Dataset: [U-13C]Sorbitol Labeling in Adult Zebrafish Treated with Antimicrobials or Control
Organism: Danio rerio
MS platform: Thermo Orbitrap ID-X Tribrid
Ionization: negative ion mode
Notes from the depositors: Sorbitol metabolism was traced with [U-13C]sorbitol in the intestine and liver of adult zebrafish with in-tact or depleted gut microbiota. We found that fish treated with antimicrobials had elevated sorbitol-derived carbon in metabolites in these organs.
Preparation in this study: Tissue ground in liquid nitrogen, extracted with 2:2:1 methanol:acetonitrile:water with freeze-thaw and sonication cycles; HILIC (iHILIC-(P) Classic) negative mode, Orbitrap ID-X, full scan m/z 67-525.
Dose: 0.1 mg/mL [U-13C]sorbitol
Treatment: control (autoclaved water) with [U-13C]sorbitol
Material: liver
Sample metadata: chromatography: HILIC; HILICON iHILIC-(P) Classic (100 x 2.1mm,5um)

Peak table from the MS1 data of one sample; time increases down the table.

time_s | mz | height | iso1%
319 | 173.424 | 3.1e3 | -
320 | 217.003 | 3.1e4 | 5
320 | 96.970 | 3.0e3 | -
320 | 166.054 | 2.8e3 | -
320 | 87.004 | 2.7e3 | -
320 | 152.002 | 2.7e3 | -
321 | 103.040 | 5.5e4 | -
322 | 116.035 | 1.1e4 | -
322 | 74.025 | 3.5e3 | -
322 | 129.056 | 3.2e3 | -
322 | 115.076 | 3.1e3 | -
322 | 127.001 | 1.5e4 | -
322 | 171.072 | 3.8e3 | -
323 | 111.020 | 3.2e3 | -
324 | 256.044 | 4.1e3 | -
324 | 133.050 | 3.2e3 | -
324 | 127.077 | 6.4e4 | 4
324 | 189.077 | 7.2e3 | -
324 | 99.020 | 3.4e3 | -
324 | 191.107 | 2.8e3 | -
325 | 145.014 | 9.6e3 | -
325 | 113.000 | 2.9e3 | -
325 | 191.020 | 1.8e4 | 8
326 | 129.019 | 1.2e4 | -
327 | 127.898 | 2.9e3 | -
327 | 145.051 | 1.0e4 | -
328 | 79.957 | 6.5e3 | -
328 | 136.991 | 2.6e3 | -
328 | 119.032 | 2.6e3 | -
328 | 87.009 | 3.2e3 | -
328 | 242.078 | 2.7e3 | -
329 | 209.969 | 1.4e4 | -
329 | 254.981 | 9.0e3 | -
329 | 122.025 | 2.9e3 | -
330 | 132.923 | 4.5e3 | -
330 | 174.934 | 2.8e3 | -
331 | 144.030 | 2.9e3 | -
331 | 121.031 | 2.8e4 | -
331 | 150.889 | 6.5e3 | -
331 | 75.009 | 3.5e3 | -
333 | 147.030 | 6.1e3 | -
333 | 151.043 | 4.2e3 | -
334 | 117.019 | 1.0e4 | -
334 | 166.054 | 4.0e3 | -
334 | 82.041 | 2.9e3 | -
334 | 94.981 | 7.9e4 | -
334 | 73.030 | 5.9e4 | -
335 | 151.043 | 5.5e3 | -
336 | 283.264 | 1.4e4 | -
336 | 187.098 | 6.3e4 | 4
336 | 150.042 | 4.7e4 | 2
336 | 155.005 | 2.8e3 | -
336 | 295.191 | 2.6e3 | -
337 | 114.936 | 1.6e4 | -
337 | 105.017 | 4.1e3 | -
337 | 173.423 | 3.1e3 | -
337 | 180.032 | 2.6e3 | -
338 | 113.989 | 3.2e3 | -
339 | 76.970 | 7.8e3 | -
339 | 115.076 | 3.4e3 | -
339 | 110.024 | 3.2e3 | -
339 | 138.987 | 2.8e3 | -
340 | 87.045 | 3.2e3 | -
340 | 95.025 | 3.0e3 | -
341 | 123.902 | 5.6e4 | -
341 | 121.031 | 4.7e4 | -
341 | 102.056 | 3.8e4 | 3
341 | 75.009 | 2.0e4 | -
341 | 112.052 | 1.6e4 | -
341 | 114.936 | 1.5e4 | -
341 | 120.035 | 5.1e3 | -
342 | 179.056 | 8.7e3 | -
342 | 105.017 | 5.5e3 | -
343 | 146.046 | 1.8e4 | 5
343 | 114.936 | 1.6e4 | -
343 | 256.236 | 5.0e3 | -
343 | 156.998 | 4.5e3 | -
343 | 151.061 | 3.9e3 | -
343 | 116.036 | 3.0e3 | -
343 | 169.098 | 4.9e3 | -
343 | 389.291 | 3.1e3 | -
344 | 162.982 | 3.1e4 | -
344 | 136.863 | 3.3e3 | -
344 | 199.170 | 2.7e3 | -
344 | 160.935 | 2.6e3 | -
345 | 121.031 | 4.1e4 | -
345 | 112.987 | 6.7e3 | -
345 | 151.043 | 5.0e3 | -
345 | 76.970 | 4.4e3 | -
345 | 114.936 | 1.7e4 | -
346 | 116.935 | 4.6e3 | -
346 | 159.066 | 3.4e3 | -
347 | 99.020 | 6.8e3 | -
347 | 87.045 | 3.4e3 | -
347 | 164.057 | 2.7e3 | -
347 | 147.030 | 7.5e3 | -
347 | 179.046 | 4.0e3 | -
347 | 123.027 | 3.8e3 | -
348 | 123.902 | 6.1e4 | -
348 | 98.025 | 3.3e3 | -
